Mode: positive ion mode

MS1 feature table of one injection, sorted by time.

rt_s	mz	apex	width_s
708	137.966	1.0e1	12
709	101.072	1.1e1	4
709	113.967	3.6e1	5
710	279.234	4.6e1	8
710	241.893	1.4e1	7
710	100.013	1.3e1	27
711	471.253	2.4e1	6
711	156.993	1.1e1	4
711	112.972	9.1e0	6
712	156.988	1.2e1	4
712	335.260	4.7e1	5
713	130.012	1.3e1	4
713	256.919	8.1e0	3
713	496.345	4.9e1	10
713	243.894	1.2e1	3
713	497.354	1.1e1	6
714	184.987	3.0e1	8
714	130.971	1.7e1	8
714	145.954	1.1e1	7
714	111.980	1.0e1	3
714	137.971	1.2e1	9
714	112.963	1.1e1	10
715	101.507	9.1e0	7
715	490.266	1.4e1	9
715	101.074	1.3e1	5
716	165.992	1.2e1	6
716	507.270	2.4e1	4
716	484.390	2.3e1	3
717	143.964	3.5e1	16
717	529.264	1.4e1	5
717	817.513	1.1e1	4
718	380.334	2.8e1	3
718	454.376	1.8e1	4
720	186.959	2.6e1	8
720	471.254	1.8e1	4
720	241.891	1.8e1	4
720	423.334	1.4e1	6
721	616.469	1.9e1	6
721	223.994	1.1e1	18
721	572.443	2.2e1	9
721	371.285	1.4e1	4
722	139.990	3.9e1	18
722	113.017	2.2e1	25
722	140.998	1.7e1	6
722	115.966	2.9e1	11
722	410.356	2.5e1	4
722	381.325	1.4e1	3
723	165.987	1.7e1	9
723	402.302	1.6e1	8
725	454.299	3.9e1	6
725	528.410	3.1e1	10
725	441.361	1.7e1	5
725	130.971	1.7e1	4
725	358.262	1.4e1	3
726	141.002	1.6e1	5
726	455.290	1.2e1	4
726	396.337	4.2e1	9
726	424.362	3.8e1	10
726	410.349	3.4e1	5
726	485.391	1.3e1	11
726	529.418	9.1e0	4
727	139.988	4.1e1	2
727	291.255	2.2e1	8
727	110.523	8.1e0	6
727	379.309	3.7e1	12
728	366.324	4.5e1	6
728	415.298	1.8e1	5
728	142.994	1.0e1	10
728	113.968	3.6e1	7
728	115.968	3.1e1	17
728	580.307	2.6e1	5
728	125.976	1.0e1	6
728	393.318	1.0e1	3
729	394.355	1.1e1	5
729	111.982	1.0e1	7
729	149.959	9.1e0	3
730	184.991	3.4e1	20
730	100.512	2.9e1	4
730	112.967	9.1e0	3
731	158.005	2.0e1	33
731	223.995	1.3e1	5
731	142.996	1.1e1	3
732	117.966	1.0e1	14
733	186.972	3.4e1	3
733	100.012	1.8e1	8
733	401.294	1.2e1	3
733	156.991	1.2e1	5
734	115.965	2.1e1	5
735	598.295	1.2e1	6
735	349.299	1.4e1	4
735	171.996	8.8e0	9
736	141.961	4.0e1	15
736	241.889	1.6e1	3
736	137.967	1.2e1	4
736	130.012	9.1e0	5
737	154.994	1.5e1	6
737	145.961	1.3e1	5
737	243.890	1.2e1	4
738	100.013	1.3e1	7
739	186.962	2.9e1	5
739	223.997	1.2e1	7
739	101.509	1.1e1	6
740	184.988	3.7e1	13
740	130.011	1.1e1	3
740	141.991	1.8e1	5
741	817.514	1.8e1	4
743	128.954	2.3e1	34
743	243.894	1.6e1	6
743	223.992	1.4e1	5
743	142.992	1.1e1	4
743	113.968	3.2e1	22
744	117.964	1.2e1	7
744	101.074	1.1e1	6
744	153.965	9.1e0	5
744	130.972	2.0e1	13
744	178.998	1.1e1	11
745	158.008	1.8e1	7
745	112.958	1.0e1	7
746	128.958	1.6e1	6
746	184.987	3.4e1	5
746	141.987	2.8e1	5
747	140.998	2.9e1	6
747	145.956	2.0e1	8
748	115.968	2.2e1	6
748	335.269	1.6e1	5
749	137.968	1.8e1	6
750	165.990	1.7e1	5
750	184.991	4.8e1	5
750	117.960	1.2e1	6
751	143.964	3.8e1	17
751	243.894	1.5e1	3
751	101.509	1.1e1	6
752	113.016	3.4e1	13
752	125.967	8.4e0	4
752	241.887	2.1e1	7
752	480.305	1.9e1	7
752	140.958	1.4e1	4
753	524.355	9.1e0	4
753	140.992	2.6e1	5
753	512.415	1.7e1	6
754	113.965	3.6e1	4
754	141.961	3.4e1	9
754	130.972	1.5e1	4
754	556.436	9.1e0	3
755	223.991	1.4e1	6
755	145.957	2.0e1	8
756	100.011	1.4e1	5
756	138.978	9.1e0	4
757	149.026	2.7e1	8
757	101.072	1.7e1	9
757	313.912	1.1e1	4
757	112.089	9.0e0	4
757	184.988	4.3e1	12
757	130.013	8.5e0	3
757	110.521	8.1e0	7
758	137.966	1.7e1	5
758	243.892	2.0e1	5
758	128.955	1.8e1	4
758	165.989	1.4e1	6
758	130.969	1.0e1	5
759	137.971	1.5e1	9
759	817.518	1.4e1	6
760	241.890	1.6e1	5
760	186.972	3.3e1	8
762	114.016	8.3e0	12
762	223.989	1.7e1	6
762	140.961	1.3e1	13
764	817.495	1.8e1	3
764	125.964	1.0e1	7
766	429.324	2.0e1	8
766	117.966	1.6e1	7
766	128.952	1.5e1	4
766	143.966	3.7e1	4
766	182.964	2.6e1	5
766	335.260	1.4e1	5
766	108.964	9.4e0	3
767	130.012	1.1e1	4
767	141.960	3.2e1	7
767	115.966	2.9e1	23
767	243.888	2.0e1	9
769	154.968	1.9e1	3
769	195.997	8.3e0	6
769	165.989	2.0e1	7
769	137.978	1.3e1	4
769	114.014	9.1e0	4
770	145.959	1.5e1	7
770	363.312	1.9e1	5
770	125.970	1.1e1	5
771	113.966	3.1e1	34
771	424.369	1.1e1	5
771	128.954	9.9e0	3
771	489.260	1.6e1	4
772	335.262	1.6e1	4
773	182.967	3.0e1	7
773	112.967	1.0e1	4
773	817.514	1.4e1	4
773	101.010	9.1e0	7
774	111.985	8.8e0	9
774	256.913	8.1e0	5
774	130.970	1.1e1	3
774	873.420	9.1e0	7
774	160.984	9.1e0	4
775	137.969	1.2e1	4
775	565.208	9.1e0	10
775	111.979	9.1e0	5
776	165.991	2.2e1	6
776	491.278	1.6e1	9
776	101.073	1.5e1	9
777	128.952	1.8e1	6
777	141.963	3.4e1	4
778	110.019	3.4e1	60
778	363.319	1.3e1	6
779	117.963	1.0e1	6
779	178.993	1.0e1	7
779	141.989	3.1e1	7
779	223.991	1.5e1	4
779	571.482	9.1e0	5
779	101.008	8.8e0	5
780	241.888	2.1e1	9
780	509.290	1.4e1	4
780	408.371	1.3e1	3
780	113.016	3.4e1	28
780	817.516	1.8e1	5
781	182.968	3.7e1	4
781	140.998	3.3e1	8
782	165.987	2.1e1	4
783	158.968	3.1e1	4
783	338.275	1.5e1	3
783	429.321	1.3e1	4
783	341.271	1.1e1	5
783	531.412	1.7e1	5
783	284.916	1.3e1	14
783	335.275	1.0e1	4
784	158.004	1.4e1	10
784	895.506	1.1e1	3
784	241.890	2.0e1	7
784	138.979	1.9e1	5
784	101.068	1.2e1	4
784	465.219	1.1e1	6
785	182.196	9.1e0	5
785	130.973	1.3e1	8
786	140.996	2.8e1	3
786	154.974	1.7e1	14
786	128.955	1.5e1	7
787	112.518	2.8e1	30
787	818.505	9.1e0	3
788	873.483	1.2e1	5
789	141.961	2.9e1	13
789	153.958	8.1e0	6
789	101.509	1.2e1	19
790	112.520	3.3e1	8
790	243.892	2.4e1	3
790	241.886	1.9e1	9
790	286.910	1.0e1	3
790	144.988	1.1e1	6
791	223.993	2.1e1	5
791	546.407	1.0e1	6
792	186.977	3.6e1	7
792	124.964	8.9e0	14
794	165.991	2.1e1	11
794	182.964	3.0e1	6
794	817.508	2.2e1	11
795	817.522	1.8e1	10
795	435.262	1.4e1	3
796	241.891	2.0e1	11
796	128.952	1.0e1	15
796	145.960	2.2e1	18
797	256.924	1.0e1	7
797	117.962	1.5e1	3
797	137.964	1.3e1	8
798	115.967	3.1e1	34
798	144.987	1.3e1	7
799	158.005	1.1e1	5
799	140.996	3.1e1	13
799	158.968	3.1e1	4
800	113.018	2.6e1	5
800	284.913	1.6e1	6
800	873.418	1.0e1	6
800	112.518	3.1e1	9
800	243.886	3.0e1	9
800	286.913	9.1e0	5
802	158.966	2.9e1	10
802	141.965	2.6e1	3
802	141.986	2.5e1	5
802	138.982	1.1e1	5
803	337.278	3.3e1	6
803	137.969	1.2e1	7
803	101.013	8.4e0	4
803	113.966	2.8e1	28
803	492.294	1.1e1	3
804	142.991	1.9e1	10
804	154.972	1.8e1	4
806	241.886	2.0e1	7
806	818.535	1.5e1	4
806	245.886	1.4e1	6
807	137.968	1.2e1	3
807	573.471	9.1e0	4
808	443.338	1.3e1	4
809	144.986	1.0e1	6
809	639.123	9.1e0	5
809	117.964	1.2e1	14
809	101.510	1.1e1	4
810	141.990	2.4e1	5
810	141.962	2.4e1	4
811	182.969	3.0e1	6
811	483.271	1.9e1	5
811	145.960	1.6e1	2
811	186.984	3.2e1	6
811	505.261	2.4e1	4
811	873.438	1.6e1	8
811	144.980	1.1e1	4
812	565.197	1.1e1	6
812	506.238	1.0e1	3
812	290.607	1.0e1	11
812	128.949	9.1e0	3
812	158.964	2.9e1	6
812	818.527	1.6e1	5
812	117.960	1.4e1	5
813	143.965	4.9e1	24
813	509.293	3.2e1	9
813	243.892	3.3e1	7
813	818.502	1.5e1	5
814	140.999	3.9e1	24
814	491.276	3.3e1	5
814	539.197	3.3e1	17
814	270.100	1.9e1	7
814	443.334	1.8e1	8
814	483.277	1.8e1	4
814	142.994	1.7e1	6
814	154.974	1.5e1	5
814	447.259	3.6e1	7
814	473.270	3.0e1	11
814	241.887	1.7e1	5
814	284.917	1.5e1	7
815	302.979	1.9e1	5
815	536.192	1.2e1	4
816	125.966	8.4e0	6
816	746.562	8.1e0	5
816	182.966	3.0e1	4
816	505.249	2.4e1	4
816	537.189	1.2e1	6
818	141.987	3.7e1	12
818	790.602	8.1e0	5
818	509.289	3.0e1	6
819	142.998	2.3e1	6
819	140.996	4.0e1	4
819	182.964	3.2e1	2
819	817.516	2.6e1	23
819	241.892	2.3e1	4
819	165.987	1.7e1	3
819	101.507	1.3e1	9
819	487.336	1.2e1	5
820	473.275	2.2e1	4
820	483.277	2.0e1	8
820	448.264	1.0e1	7
821	337.284	2.7e1	5
821	746.577	8.1e0	4
821	312.269	2.7e1	5
821	117.964	1.4e1	8
822	284.913	1.5e1	5
822	114.017	1.3e1	11
822	137.966	1.3e1	4
822	186.979	3.4e1	5
822	140.960	1.0e1	5
823	541.183	1.7e1	4
823	465.270	4.5e1	7
823	417.242	1.4e1	5
823	271.094	8.1e0	6
824	241.889	2.1e1	7
824	101.071	1.5e1	6
825	834.582	1.9e1	3
825	302.980	1.3e1	2
826	223.991	2.4e1	3
826	241.884	2.0e1	6
826	541.184	1.1e1	4
827	336.331	1.7e1	4
827	399.310	1.3e1	6
827	377.331	9.1e0	9
828	186.983	3.0e1	9
828	614.480	1.0e1	4
829	182.970	3.4e1	8
829	110.019	2.2e1	30
829	524.377	2.0e1	3
829	417.250	1.6e1	4
829	263.235	9.1e0	3
829	746.559	1.2e1	5
831	243.893	4.8e1	5
831	154.971	1.5e1	4
831	125.968	1.0e1	4
831	280.261	9.1e0	3
831	817.509	2.4e1	6
832	115.968	3.2e1	19
832	141.961	2.9e1	7
832	256.921	1.3e1	4
832	101.509	1.2e1	7
832	438.394	1.0e1	4
832	140.999	4.1e1	15
832	223.988	1.9e1	5
833	138.984	1.2e1	5
833	341.274	9.2e0	4
